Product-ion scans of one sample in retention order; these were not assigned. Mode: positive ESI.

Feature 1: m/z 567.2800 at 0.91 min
208.0700	19
252.0939	16
281.1228	63
283.1020	28
325.1490	21
327.1272	53
345.1200	17
371.1532	46
380.1531	111
424.1811	155
468.2077	200
479.2218	50
523.2478	150
567.2761	999

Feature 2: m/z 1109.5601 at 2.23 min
86.0965	86
183.1491	46
211.1438	62
217.1186	334
229.1547	164
296.1597	104
314.1705	999
419.2303	67
427.2549	109
617.3300	87
635.3392	49

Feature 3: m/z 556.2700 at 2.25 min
86.0965	36
138.0527	30
140.0682	35
231.0742	21
235.1057	30
245.1124	48
246.1171	18
249.0850	32
316.1634	59
344.1568	22
348.1895	15
362.1688	110
459.2220	293
556.2744	999

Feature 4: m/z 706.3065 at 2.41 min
250.0492	55
268.0603	46
285.1117	55
303.1217	68
320.1294	58
364.1184	348
381.1449	64
382.1298	135
428.2143	87
478.2003	79
591.2836	158
593.2269	60
689.2842	68
706.3096	999

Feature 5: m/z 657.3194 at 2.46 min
86.0963	29
229.1533	9
235.1040	10
274.1507	24
316.1609	21
362.1667	29
459.2221	95
556.2753	229
595.3224	161
613.2916	30
639.3145	37
657.3181	999

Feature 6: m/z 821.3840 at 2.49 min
101.0711	116
115.0870	48
118.0863	47
195.1134	49
226.1192	232
244.1290	222
267.1157	95
323.1709	194
328.1659	113
410.2022	49
428.2148	122
430.2321	95
527.2828	999
821.3878	58

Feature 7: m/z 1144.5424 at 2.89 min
159.0511	108
274.0773	35
369.1885	351
466.2026	56
484.2121	39
501.2481	57
508.6900	28
523.2639	80
630.0960	29
705.3011	33
743.2523	27
865.4572	141
1007.5248	33
1144.5422	999

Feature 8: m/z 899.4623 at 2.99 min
404.1562	335
446.2733	40
855.4371	999
899.4591	904

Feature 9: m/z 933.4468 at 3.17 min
189.8978	23
208.9570	23
210.7877	22
266.7260	25
273.1192	118
376.3738	25
383.2018	33
427.1930	146
501.2498	41
655.3264	53
671.3160	37
933.4466	999

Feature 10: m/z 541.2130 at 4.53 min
174.9915	450
187.0278	483
193.0020	467
207.0687	339
225.0800	978
247.0638	404
265.0749	278
301.1108	335
319.1216	866
345.1382	999
363.1498	251
397.1692	240
423.1880	195
497.1870	400

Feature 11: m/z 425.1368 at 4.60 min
77.0595	21
259.0936	120
425.1375	999

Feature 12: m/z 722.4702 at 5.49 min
124.9376	127
142.9486	17
167.9800	353
185.9906	113
287.1952	19
301.2111	59
387.1912	17
401.2068	143
415.2242	64
423.1881	98
437.2065	17
466.2320	101
679.4306	45
722.4720	999

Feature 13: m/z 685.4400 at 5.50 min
86.0966	354
183.1133	28
185.1651	24
199.1806	225
201.1235	127
215.1034	25
227.1758	203
229.1187	54
245.1862	34
328.1864	67
342.2026	35
441.2722	78
554.3568	24
685.4378	999

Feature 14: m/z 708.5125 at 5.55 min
327.0776	124
383.1414	313
439.2036	560
495.2662	999
551.3289	475
607.3921	602
663.4540	389

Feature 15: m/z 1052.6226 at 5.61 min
193.9050	52
289.1498	174
365.2532	235
369.1405	100
392.8112	57
496.4816	56
498.2616	72
710.4368	59
1034.6055	96
1052.6205	999

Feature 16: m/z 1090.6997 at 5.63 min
192.2049	58
253.9624	53
281.1824	78
320.2306	110
365.2546	64
391.2688	515
442.1786	54
463.2537	239
548.3471	51
721.4474	362
760.5153	80
832.5004	81
961.3026	56
1090.7010	999

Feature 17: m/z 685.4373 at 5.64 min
86.0966	211
93.1282	15
175.0598	13
183.1134	14
185.0789	13
199.1800	139
201.1238	59
213.1601	14
227.1760	86
241.2789	14
253.9110	15
441.2738	15
461.2068	13
685.4370	999

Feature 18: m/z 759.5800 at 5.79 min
91.9251	27
141.8820	26
174.8838	26
184.0739	31
195.0025	80
327.9537	25
335.0812	27
535.3233	115
647.4474	195
759.5773	999

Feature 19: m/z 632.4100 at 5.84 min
78.9698	30
159.8693	33
161.1325	47
205.1221	39
248.1274	423
249.2447	35
266.1389	475
284.1490	232
293.1722	386
319.1287	36
319.1877	47
405.7150	39
491.3350	39
632.4117	999

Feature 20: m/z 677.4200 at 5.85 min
86.0965	31
152.8217	27
261.0759	50
279.0865	45
393.1542	53
505.2789	261
565.2951	37
617.4022	355
677.4238	999

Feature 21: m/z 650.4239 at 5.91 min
88.0429	52
116.0738	56
154.0871	60
169.0312	71
182.0818	84
183.0653	65
211.0604	84
238.1451	78
284.1477	426
377.0057	55
396.2740	130
590.4067	632
618.4395	66
650.4206	999

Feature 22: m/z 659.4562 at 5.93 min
139.1235	60
223.1446	258
269.1497	315
331.1992	30
333.1428	32
335.2699	57
353.2064	135
381.2737	106
443.3263	64
465.3324	144
487.3131	93
577.4562	182
599.4402	581
659.4565	999

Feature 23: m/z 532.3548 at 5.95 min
263.0475	158
319.1097	493
375.1719	999
431.2343	281
487.2951	206

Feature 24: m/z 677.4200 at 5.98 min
191.0703	46
193.0868	41
205.0862	61
207.1016	50
209.0805	40
219.0654	53
233.0813	121
237.0759	92
251.0920	41
261.0756	86
279.0857	176
297.0956	101
617.4029	155
677.4240	999

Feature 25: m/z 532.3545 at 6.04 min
82.1189	52
220.9967	61
249.1009	64
263.0462	235
319.1090	443
375.1725	999
431.2352	401
487.2985	75
505.3217	71
532.3499	206

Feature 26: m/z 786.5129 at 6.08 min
254.1532	139
272.1649	81
282.1482	110
300.1589	196
318.1708	129
328.1562	58
346.1660	215
364.1772	75
442.2217	25
554.3478	66
614.3672	71
666.4708	37
726.4922	207
786.5128	999

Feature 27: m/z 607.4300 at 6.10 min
105.0698	169
190.0587	218
197.0812	238
207.0652	165
208.0697	158
225.0754	988
226.0795	999
227.0818	664
276.1578	296
322.1656	826
323.1686	742
494.2804	192
495.2834	662
547.3917	655

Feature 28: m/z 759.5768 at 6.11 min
184.0735	25
195.0035	110
307.1837	12
423.1993	16
528.2836	14
535.3257	68
647.4507	116
759.5757	999

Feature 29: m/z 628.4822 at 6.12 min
161.0599	65
179.0706	85
207.0648	179
225.0761	999
281.1386	87
299.1476	115
304.1534	71
322.1651	236
411.2755	81

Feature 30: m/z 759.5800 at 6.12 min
88.0776	19
94.9677	15
103.0560	16
184.0739	33
195.0034	118
209.1985	18
229.0676	18
535.3269	36
633.4116	19
647.4498	139
666.3537	20
759.5752	999

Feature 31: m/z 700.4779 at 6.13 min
120.9662	95
164.0084	127
228.1386	52
246.1490	56
256.1331	118
274.1440	93
292.1541	46
302.1389	65
320.1494	206
416.2030	51
528.3292	100
588.3511	53
640.4554	140
700.4772	999

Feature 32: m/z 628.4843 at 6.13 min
133.0651	64
161.0598	101
179.0703	178
189.0540	62
207.0652	286
225.0761	999
276.1609	109
281.1384	70
299.1483	100
304.1552	117
322.1647	626
337.2023	90
337.8117	58
556.6000	58

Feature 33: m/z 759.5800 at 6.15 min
165.8381	19
171.0241	16
195.0030	131
198.9010	16
237.8702	17
267.2695	17
423.2024	23
535.3256	80
544.2214	18
647.4543	142
759.5762	999

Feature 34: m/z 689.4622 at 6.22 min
179.0274	18
193.1347	21
217.1232	21
226.7820	21
235.1329	177
263.1282	42
291.1217	27
309.1335	140
577.3392	36
689.4604	999

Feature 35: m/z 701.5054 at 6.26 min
100.8726	22
120.9661	135
164.0083	201
170.8465	22
313.1889	21
375.1855	37
431.2539	31
459.3202	124
487.3162	35
538.4904	31
560.4765	83
589.3824	87
658.4462	36
701.5067	999

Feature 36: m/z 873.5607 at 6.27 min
85.0286	51
181.2122	42
232.1410	39
380.8328	48
534.3818	41
570.9388	43
590.6440	47
631.3345	279
645.3479	152
669.4254	50
873.5530	999

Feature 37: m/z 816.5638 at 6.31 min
182.1726	32
222.1024	33
242.1550	44
244.1703	44
270.1488	59
288.1585	44
293.1714	340
316.1541	43
338.1589	37
362.1571	53
456.4607	30
644.4169	70
756.5367	139
816.5638	999

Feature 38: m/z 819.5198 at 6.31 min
85.0584	69
213.0916	247
231.1016	112
241.0858	95
259.0963	488
277.1070	222
287.0914	103
305.1021	260
323.1122	309
444.3499	55
669.7765	67
759.5026	106
795.7808	54
819.5209	999

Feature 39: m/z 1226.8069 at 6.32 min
163.0391	311
203.1077	245
219.1025	346
219.1747	193
259.1691	999
968.5245	43
1177.7452	40

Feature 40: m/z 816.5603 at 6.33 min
91.9310	54
242.1542	56
270.1498	57
283.1163	53
288.1593	166
293.1728	91
316.1549	179
344.1860	49
350.2325	44
362.1582	65
429.3620	46
644.4142	164
756.5346	190
816.5631	999

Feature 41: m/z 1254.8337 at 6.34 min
163.0386	233
203.1066	76
219.1015	449
219.1746	140
259.1696	999
323.1595	399
324.1633	164
582.7119	47
1196.9191	41

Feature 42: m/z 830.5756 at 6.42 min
103.9777	18
242.1543	25
260.1661	87
261.1499	22
270.1501	75
288.1602	114
306.1717	90
316.1572	26
334.1656	108
486.2837	22
546.3019	21
658.4265	30
770.5532	126
830.5770	999

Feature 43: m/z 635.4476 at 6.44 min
85.9940	52
90.9766	101
158.9643	106
188.9058	60
226.9518	106
334.2073	60
350.6882	62
378.8937	58
468.0386	72
635.4460	999

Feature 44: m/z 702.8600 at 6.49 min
90.9768	252
158.9643	513
226.9519	999
362.9269	182

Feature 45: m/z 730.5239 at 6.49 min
164.1068	56
171.0654	63
230.1190	127
248.1279	47
266.1387	55
279.1570	53
294.1334	683
305.1729	58
312.1444	268
365.1933	55
391.2819	698
417.2929	119
477.3200	559
730.5230	999

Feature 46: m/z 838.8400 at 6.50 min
90.9766	264
158.9641	514
226.9518	999
362.9278	223
430.9137	119

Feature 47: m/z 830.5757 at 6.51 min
155.9265	21
242.1548	83
243.1371	30
260.1648	36
270.1492	125
288.1586	99
306.1684	40
316.1529	85
334.1658	128
352.1758	26
598.4138	32
658.4321	82
770.5561	144
830.5759	999

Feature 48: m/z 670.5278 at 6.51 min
135.9778	48
161.0587	46
163.0755	371
178.0974	45
181.0493	581
207.0663	345
209.0809	260
235.0605	222
253.0704	999
263.8937	44
309.1330	408
327.1446	108
590.0766	47
600.7061	51

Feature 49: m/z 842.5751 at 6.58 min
254.1547	104
272.1644	40
282.1496	53
300.1588	127
318.1683	49
328.1562	35
346.1667	122
364.1765	38
389.4301	27
455.4009	28
498.2853	41
722.5385	27
782.5568	54
842.5762	999

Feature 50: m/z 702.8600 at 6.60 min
90.9767	444
158.9644	589
226.9519	999
362.9268	144

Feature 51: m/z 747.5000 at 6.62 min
161.0968	45
189.0917	48
205.0863	317
223.0965	62
233.0810	85
251.0914	999
269.1020	181
575.3546	46
747.5023	683

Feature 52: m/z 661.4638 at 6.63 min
151.0755	38
161.0600	15
179.0702	33
197.0806	64
207.0650	63
225.0762	152
265.0683	16
377.1942	38
437.2151	42
471.6555	8
489.3220	51
549.3404	131
601.4436	50
661.4655	999

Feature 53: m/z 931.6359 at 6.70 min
168.8195	50
213.0916	92
231.1017	69
237.2921	61
259.0961	483
277.1068	66
287.0916	106
299.1875	57
305.1024	271
323.1106	334
759.4866	57
786.5527	54
871.6193	83
931.6436	999

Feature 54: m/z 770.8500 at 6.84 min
90.9768	341
158.9643	542
226.9519	999
362.9284	184
430.9165	89

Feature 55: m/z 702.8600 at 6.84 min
90.9766	300
158.9643	447
226.9517	999
362.9273	158

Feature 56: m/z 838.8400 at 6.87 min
90.9767	236
158.9644	405
226.9518	999
362.9260	211
430.9137	123

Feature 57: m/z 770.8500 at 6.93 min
90.9767	355
158.9642	580
226.9518	999
362.9277	215
430.9118	51

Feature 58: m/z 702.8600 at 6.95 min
90.9767	269
158.9642	401
226.9296	40
226.9518	999
362.9257	212

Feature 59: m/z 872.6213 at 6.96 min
80.0784	40
116.0838	51
210.2036	46
223.9117	49
226.9511	73
272.1646	66
288.1600	65
290.1750	62
298.1419	57
505.7763	56
700.4748	77
736.4858	275
812.5989	104
872.6225	999

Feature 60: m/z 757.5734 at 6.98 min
114.9279	17
132.1298	19
214.2351	19
253.9683	19
366.2418	21
431.2526	141
432.2377	92
515.3855	105
553.0834	20
645.4435	101
757.5722	999

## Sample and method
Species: Bacillus subtilis
MS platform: Q Exactive
Study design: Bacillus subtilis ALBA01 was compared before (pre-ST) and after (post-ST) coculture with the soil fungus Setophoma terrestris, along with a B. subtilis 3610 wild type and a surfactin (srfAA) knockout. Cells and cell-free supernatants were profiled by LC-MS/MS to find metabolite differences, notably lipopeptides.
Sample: medium: LB
Study: Bacilus subtilis fungus interaction II
Accession: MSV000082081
